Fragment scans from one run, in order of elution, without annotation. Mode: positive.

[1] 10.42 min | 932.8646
(74.098, 6)
(100.112, 9)
(102.128, 232)
(929.868, 6)
(929.899, 6)
(932.860, 1000)

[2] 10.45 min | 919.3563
(612.888, 48)
(613.891, 555)
(614.895, 865)
(615.898, 76)
(919.355, 1000)

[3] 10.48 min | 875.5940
(239.235, 22)
(263.236, 53)
(264.240, 25)
(265.252, 26)
(313.273, 38)
(339.289, 26)
(551.499, 24)
(552.505, 37)
(573.486, 69)
(574.491, 130)
(575.502, 701)
(576.505, 939)
(577.517, 649)
(578.520, 885)
(579.534, 39)
(580.535, 69)
(601.517, 670)
(602.521, 1000)
(603.534, 91)
(604.536, 186)
(840.751, 79)
(858.763, 403)
(872.992, 58)

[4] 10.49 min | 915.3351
(609.868, 42)
(610.872, 402)
(611.878, 433)
(612.884, 280)
(613.891, 103)
(905.750, 10)
(915.331, 1000)

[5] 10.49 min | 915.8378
(610.871, 202)
(611.879, 1000)
(612.884, 828)
(613.888, 312)
(614.895, 51)

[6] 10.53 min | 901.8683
(263.237, 35)
(265.251, 25)
(339.289, 34)
(340.293, 22)
(551.502, 45)
(552.506, 70)
(575.503, 21)
(576.506, 34)
(577.518, 99)
(578.522, 171)
(599.503, 246)
(600.507, 463)
(601.519, 656)
(602.521, 1000)
(603.535, 516)
(604.537, 847)
(605.550, 89)
(606.553, 172)
(627.535, 123)
(628.538, 281)
(866.768, 104)
(884.778, 634)
(898.929, 56)

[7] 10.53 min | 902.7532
(263.236, 22)
(339.288, 25)
(340.291, 22)
(551.500, 21)
(552.507, 50)
(553.508, 44)
(577.517, 57)
(578.522, 104)
(579.526, 100)
(599.503, 88)
(600.507, 277)
(601.515, 547)
(602.523, 779)
(603.527, 1000)
(604.538, 613)
(605.541, 709)
(606.553, 100)
(607.555, 111)
(627.536, 39)
(628.538, 157)
(629.542, 193)
(867.770, 87)
(884.782, 22)
(885.783, 588)
(899.936, 44)

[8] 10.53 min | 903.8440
(552.508, 28)
(553.506, 56)
(554.514, 28)
(577.518, 36)
(578.523, 92)
(579.529, 102)
(580.531, 74)
(600.505, 171)
(601.512, 394)
(602.519, 725)
(603.527, 927)
(604.532, 1000)
(605.542, 669)
(606.545, 550)
(607.556, 103)
(608.564, 80)
(628.538, 93)
(629.539, 210)
(630.548, 168)
(868.776, 74)
(886.784, 655)
(900.925, 47)

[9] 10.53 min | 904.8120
(59.063, 6)
(554.515, 8)
(555.522, 7)
(576.510, 7)
(578.525, 8)
(579.527, 11)
(580.522, 12)
(581.521, 11)
(600.502, 7)
(601.509, 28)
(602.519, 60)
(603.525, 76)
(604.533, 124)
(605.536, 108)
(606.544, 75)
(607.549, 49)
(608.564, 15)
(609.566, 7)
(628.533, 5)
(629.543, 14)
(630.542, 23)
(631.549, 6)
(631.565, 9)
(869.766, 8)
(887.793, 91)
(901.925, 9)
(904.815, 1000)

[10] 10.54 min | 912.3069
(269.229, 57)
(325.285, 59)
(565.516, 273)
(591.538, 1000)
(599.497, 130)
(607.831, 88)
(607.861, 150)
(608.867, 220)
(609.875, 229)
(610.876, 179)
(611.494, 138)
(611.859, 90)
(612.895, 105)
(613.502, 128)
(613.529, 93)
(615.538, 99)
(625.524, 297)
(627.521, 117)
(627.545, 59)
(628.548, 82)
(639.534, 133)
(653.558, 65)
(830.720, 155)
(830.773, 84)
(877.760, 65)
(895.771, 202)
(895.796, 96)
(912.317, 757)

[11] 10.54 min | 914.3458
(263.239, 29)
(587.506, 35)
(589.516, 82)
(592.533, 35)
(599.510, 43)
(601.519, 911)
(603.537, 26)
(609.865, 85)
(610.863, 68)
(611.880, 69)
(612.890, 36)
(615.533, 1000)
(617.548, 898)
(627.523, 31)
(627.547, 27)
(629.551, 82)
(829.723, 31)
(879.792, 35)
(897.792, 258)

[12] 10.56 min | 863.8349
(549.483, 44)
(550.491, 97)
(561.487, 87)
(562.489, 178)
(563.504, 505)
(564.506, 1000)
(565.519, 308)
(566.521, 610)
(575.502, 277)
(576.507, 595)
(577.516, 272)
(578.522, 498)
(589.519, 441)
(590.522, 996)
(591.534, 61)
(592.538, 141)
(603.535, 130)
(604.537, 381)
(606.553, 50)
(618.552, 47)
(846.757, 81)
(861.032, 35)

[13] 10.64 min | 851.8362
(549.486, 75)
(550.491, 131)
(551.503, 368)
(552.507, 640)
(577.519, 541)
(578.522, 1000)
(579.534, 33)
(580.536, 75)
(605.550, 23)
(606.555, 63)
(834.766, 26)
(849.076, 20)

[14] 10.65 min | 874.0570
(575.481, 1000)
(575.516, 125)
(576.514, 125)
(577.521, 751)
(600.534, 255)
(601.501, 383)
(603.520, 384)
(856.786, 458)

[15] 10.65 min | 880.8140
(576.510, 15)
(577.512, 45)
(578.517, 120)
(579.524, 206)
(580.530, 245)
(581.533, 167)
(582.544, 39)
(583.549, 24)
(603.537, 6)
(604.537, 37)
(605.542, 110)
(606.545, 161)
(607.548, 108)
(608.553, 5)
(623.504, 8)
(863.795, 23)
(880.815, 1000)

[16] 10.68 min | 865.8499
(551.504, 41)
(552.506, 70)
(563.501, 128)
(564.506, 245)
(565.518, 557)
(566.522, 1000)
(577.518, 440)
(578.523, 874)
(579.533, 24)
(580.533, 53)
(591.534, 463)
(592.538, 985)
(594.549, 21)
(605.546, 84)
(606.553, 176)
(848.782, 51)
(863.035, 26)

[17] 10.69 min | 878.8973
(575.502, 113)
(576.507, 368)
(577.513, 657)
(578.522, 867)
(579.525, 1000)
(580.538, 319)
(581.540, 342)
(603.533, 188)
(604.538, 665)
(605.541, 867)
(606.554, 43)
(607.555, 56)
(861.780, 81)
(876.009, 37)

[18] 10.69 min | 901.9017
(263.240, 36)
(265.251, 28)
(287.234, 34)
(339.296, 29)
(341.312, 41)
(528.478, 43)
(577.527, 36)
(578.506, 45)
(579.528, 84)
(580.508, 36)
(580.538, 90)
(600.502, 194)
(601.517, 953)
(602.521, 768)
(603.536, 1000)
(604.538, 432)
(604.577, 24)
(605.556, 468)
(606.542, 64)
(627.526, 56)
(628.538, 69)
(629.559, 41)
(866.779, 36)
(884.777, 277)
(885.786, 186)
(899.900, 45)
(899.918, 22)
(899.954, 37)

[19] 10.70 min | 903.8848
(263.236, 38)
(265.252, 38)
(339.289, 31)
(341.305, 21)
(575.503, 27)
(576.507, 50)
(577.516, 33)
(578.522, 54)
(580.536, 37)
(601.517, 489)
(602.521, 719)
(603.532, 710)
(604.536, 1000)
(605.550, 420)
(606.552, 634)
(629.550, 54)
(630.553, 123)
(868.785, 55)
(886.794, 335)
(900.934, 54)

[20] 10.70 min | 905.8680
(575.502, 23)
(576.505, 45)
(578.518, 25)
(579.527, 23)
(601.519, 62)
(602.521, 272)
(603.529, 608)
(604.535, 872)
(605.542, 1000)
(606.546, 941)
(607.557, 416)
(608.560, 334)
(631.559, 54)
(632.566, 64)
(870.796, 31)
(888.802, 201)
(902.936, 33)

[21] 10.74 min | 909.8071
(337.276, 24)
(339.289, 50)
(340.291, 27)
(563.538, 24)
(564.541, 30)
(623.503, 175)
(624.506, 462)
(625.515, 308)
(626.524, 675)
(651.533, 396)
(652.537, 1000)
(892.780, 87)

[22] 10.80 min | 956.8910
(298.263, 38)
(315.270, 62)
(316.273, 75)
(605.550, 194)
(606.554, 561)
(607.557, 455)
(608.566, 40)
(609.572, 42)
(627.532, 38)
(653.547, 109)
(654.554, 532)
(655.556, 764)
(656.570, 410)
(657.573, 460)
(659.591, 57)
(682.573, 37)
(683.596, 88)
(921.816, 54)
(939.828, 1000)

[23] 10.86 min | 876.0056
(552.549, 59)
(575.503, 628)
(575.542, 194)
(576.516, 798)
(576.548, 216)
(577.510, 220)
(577.546, 204)
(577.574, 146)
(578.538, 557)
(578.564, 308)
(587.545, 244)
(588.519, 61)
(588.543, 61)
(589.539, 92)
(590.534, 138)
(590.558, 99)
(601.514, 299)
(601.535, 90)
(602.526, 1000)
(602.560, 60)
(603.544, 290)
(604.531, 151)
(605.525, 62)
(617.544, 94)
(858.759, 197)
(858.801, 379)
(858.843, 83)
(858.904, 92)

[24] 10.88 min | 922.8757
(74.098, 177)
(88.111, 268)
(88.121, 68)
(515.401, 99)
(549.520, 136)
(575.559, 69)
(577.535, 70)
(578.536, 174)
(579.533, 209)
(580.522, 35)
(606.552, 71)
(621.569, 108)
(623.506, 36)
(625.516, 290)
(625.535, 217)
(637.534, 475)
(639.537, 110)
(640.548, 110)
(651.535, 1000)
(651.585, 74)
(665.533, 507)
(665.557, 651)
(665.613, 75)
(840.704, 42)
(840.743, 720)
(840.791, 294)

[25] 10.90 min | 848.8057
(549.489, 81)
(549.516, 156)
(551.495, 35)
(551.537, 363)
(561.517, 68)
(561.534, 22)
(563.531, 156)
(575.524, 952)
(577.514, 55)
(577.548, 72)
(589.553, 186)
(591.548, 26)
(603.532, 47)
(831.769, 143)
(848.794, 1000)

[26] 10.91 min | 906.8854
(576.506, 38)
(577.514, 145)
(578.522, 28)
(579.525, 36)
(603.534, 234)
(604.537, 775)
(605.543, 1000)
(606.553, 675)
(607.557, 861)
(608.569, 205)
(609.571, 230)
(632.568, 62)
(633.576, 139)
(889.815, 63)
(903.939, 23)

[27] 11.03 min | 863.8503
(561.529, 21)
(562.527, 52)
(563.538, 229)
(564.543, 427)
(565.554, 215)
(566.558, 433)
(575.506, 68)
(576.505, 130)
(577.517, 50)
(578.518, 114)
(589.556, 461)
(590.560, 1000)
(591.567, 39)
(592.573, 66)
(604.541, 41)
(846.796, 201)

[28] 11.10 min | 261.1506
(98.975, 1000)
(99.980, 273)
(140.001, 104)
(140.964, 46)
(141.007, 220)
(141.036, 139)
(141.044, 46)
(158.998, 123)
(159.034, 369)
(159.997, 148)
(160.026, 198)
(160.039, 198)
(200.029, 55)
(201.054, 208)
(201.064, 55)
(220.086, 145)
(242.967, 91)
(244.132, 214)

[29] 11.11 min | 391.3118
(71.087, 32)
(113.132, 20)
(121.029, 20)
(149.023, 1000)
(167.034, 121)
(279.158, 70)

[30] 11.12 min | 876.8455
(563.525, 29)
(563.545, 75)
(575.502, 62)
(575.530, 42)
(576.501, 20)
(576.513, 22)
(577.519, 1000)
(578.517, 23)
(579.520, 32)
(579.569, 104)
(589.518, 31)
(589.548, 87)
(591.566, 141)
(602.519, 23)
(603.545, 525)
(617.575, 22)
(859.745, 23)
(859.788, 53)
(859.821, 44)

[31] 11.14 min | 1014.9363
(649.512, 133)
(758.745, 84)
(990.833, 306)
(990.869, 75)
(997.954, 41)
(1014.940, 1000)

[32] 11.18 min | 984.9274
(575.499, 23)
(579.533, 25)
(599.501, 440)
(601.516, 363)
(603.534, 64)
(627.532, 55)
(659.594, 22)
(661.609, 76)
(683.596, 123)
(685.611, 489)
(687.628, 1000)
(689.643, 77)
(711.626, 77)
(949.856, 42)
(967.865, 460)
(981.747, 23)

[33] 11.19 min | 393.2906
(57.071, 30)
(71.085, 20)
(72.098, 20)
(93.039, 31)
(113.131, 68)
(114.139, 64)
(121.031, 39)
(149.023, 1000)
(150.026, 974)
(151.027, 642)
(167.039, 70)
(168.041, 166)
(169.039, 72)
(263.158, 90)
(271.950, 52)
(279.152, 80)
(280.165, 146)
(281.148, 53)
(281.166, 53)
(287.933, 27)
(297.920, 82)
(332.945, 29)
(333.143, 29)
(376.277, 123)
(393.292, 618)

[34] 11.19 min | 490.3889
(55.057, 21)
(83.089, 110)
(100.112, 580)
(102.132, 58)
(107.969, 15)
(149.023, 87)
(310.208, 25)
(310.223, 75)
(369.351, 397)
(370.350, 538)
(490.385, 1000)

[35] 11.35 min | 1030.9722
(88.112, 100)
(945.817, 20)
(948.854, 8)
(1012.987, 17)
(1030.971, 1000)

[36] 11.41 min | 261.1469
(54.987, 32)
(88.113, 40)
(98.976, 1000)
(99.979, 222)
(102.128, 30)
(140.000, 229)
(140.960, 92)
(141.004, 206)
(141.039, 39)
(142.038, 64)
(156.982, 36)
(158.996, 213)
(159.031, 244)
(159.905, 48)
(160.000, 205)
(160.037, 195)
(200.055, 80)
(200.924, 45)
(200.968, 54)
(200.985, 33)
(201.030, 74)
(201.062, 206)
(201.108, 54)
(220.088, 65)
(226.147, 50)
(242.972, 145)
(244.108, 44)
(244.143, 34)

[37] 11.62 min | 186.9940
(104.993, 1000)
(110.955, 61)
(113.938, 62)
(127.957, 339)
(145.099, 122)
(169.963, 532)
(169.988, 38)
(186.995, 681)

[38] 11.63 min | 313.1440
(65.049, 27)
(91.054, 858)
(105.028, 131)
(149.024, 1000)
(187.030, 71)
(205.082, 332)
(205.109, 37)
(212.110, 23)
(221.159, 23)
(239.070, 54)
(269.036, 156)
(296.185, 36)
(296.203, 27)
(313.142, 329)

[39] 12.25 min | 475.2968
(251.044, 241)
(256.968, 28)
(295.192, 135)
(305.034, 41)
(307.113, 184)
(311.133, 21)
(363.171, 557)
(387.043, 46)
(414.959, 24)
(415.139, 167)
(415.272, 143)
(419.237, 263)
(419.349, 48)
(475.300, 1000)

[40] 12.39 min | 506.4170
(88.113, 147)
(102.128, 27)
(116.143, 1000)
(506.422, 437)

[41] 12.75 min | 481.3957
(88.112, 1000)
(89.116, 576)
(90.120, 39)
(132.136, 93)
(256.998, 52)
(300.996, 28)
(413.268, 198)
(421.155, 133)

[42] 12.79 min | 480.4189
(88.113, 1000)
(89.116, 427)
(90.118, 36)
(372.972, 30)
(414.269, 35)
(445.375, 26)

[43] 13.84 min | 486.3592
(88.113, 516)
(486.354, 1000)

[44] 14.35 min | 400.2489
(88.113, 1000)
(220.921, 28)
(235.942, 43)
(256.965, 30)
(257.964, 71)
(271.152, 69)
(299.154, 32)
(339.969, 335)
(382.319, 36)
(383.262, 32)
(383.276, 73)
(400.251, 560)

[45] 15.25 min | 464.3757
(73.046, 22)
(74.097, 698)
(88.113, 64)
(147.064, 44)
(149.020, 32)
(207.028, 15)
(223.064, 31)
(341.016, 82)
(343.016, 314)
(429.088, 140)
(431.084, 379)
(447.117, 540)
(464.373, 1000)

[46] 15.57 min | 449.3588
(59.063, 1000)
(102.131, 22)

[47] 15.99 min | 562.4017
(88.112, 239)
(562.402, 1000)

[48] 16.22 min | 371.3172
(59.062, 397)
(71.087, 68)
(88.113, 342)
(101.061, 295)
(102.097, 20)
(102.129, 82)
(111.045, 554)
(129.055, 1000)
(147.062, 368)
(241.175, 141)
(250.977, 224)
(250.996, 128)
(259.190, 293)
(267.001, 413)
(268.268, 99)
(284.156, 102)
(288.997, 206)
(311.017, 214)
(354.349, 114)
(354.368, 38)
(355.069, 496)

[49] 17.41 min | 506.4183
(88.112, 202)
(102.127, 23)
(116.143, 1000)
(506.424, 719)

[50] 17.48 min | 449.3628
(59.063, 1000)

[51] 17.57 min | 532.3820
(55.021, 25)
(89.004, 28)
(115.023, 44)
(143.015, 218)
(161.025, 25)
(277.213, 29)
(329.215, 288)
(347.225, 25)
(403.233, 45)
(515.414, 1000)
(532.384, 443)

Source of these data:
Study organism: Homo sapiens
Title: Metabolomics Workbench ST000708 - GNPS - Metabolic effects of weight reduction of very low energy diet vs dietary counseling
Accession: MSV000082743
